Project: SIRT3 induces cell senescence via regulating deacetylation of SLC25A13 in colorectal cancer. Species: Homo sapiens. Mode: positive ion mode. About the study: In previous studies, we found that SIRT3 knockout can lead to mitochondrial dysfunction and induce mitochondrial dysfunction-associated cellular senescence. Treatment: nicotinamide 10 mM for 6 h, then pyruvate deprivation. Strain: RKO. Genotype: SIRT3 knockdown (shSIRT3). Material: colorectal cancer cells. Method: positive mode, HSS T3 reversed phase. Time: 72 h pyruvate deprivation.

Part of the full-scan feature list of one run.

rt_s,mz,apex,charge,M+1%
234,77.0388,3.4e5,-,-
234,141.0652,2.9e5,-,-
235,121.0645,2.6e6,1,8
235,137.0591,9.0e5,-,-
235,183.0772,6.1e5,-,-
235,208.0629,5.2e5,-,-
235,128.0450,4.5e5,-,-
236,107.0490,1.9e6,1,11
236,790.1613,1.1e6,1,32
236,103.0542,4.5e5,-,-
236,291.1172,2.9e5,-,-
237,154.0465,5.3e5,-,-
237,147.0645,3.4e5,-,-
237,313.1377,3.3e5,-,-
237,233.1484,3.1e5,-,-
237,110.0347,2.9e5,-,-
238,132.0650,5.4e6,1,5
238,90.0551,3.7e6,-,-
238,124.0389,1.9e6,-,-
238,146.0522,7.4e5,-,-
238,173.1165,3.8e5,-,-
238,176.0910,3.6e5,-,-
238,123.1164,3.6e5,-,-
239,155.1059,5.8e5,-,-
239,157.0852,4.0e5,-,-
239,103.0389,2.9e6,-,-
239,138.0543,2.8e6,-,-
239,112.0391,8.1e5,-,-
239,219.1733,4.5e5,-,-
239,151.0747,3.5e5,-,-
240,259.1024,2.6e6,1,9
240,98.9842,2.0e6,-,-
240,108.0443,1.3e6,-,-
240,255.0797,7.2e5,-,-
240,164.0334,3.7e5,-,-
240,509.1521,3.1e5,-,-
241,344.1086,1.4e6,-,-
241,248.1480,4.4e5,-,-
242,397.0824,7.6e5,-,-
243,213.1222,7.6e5,-,-
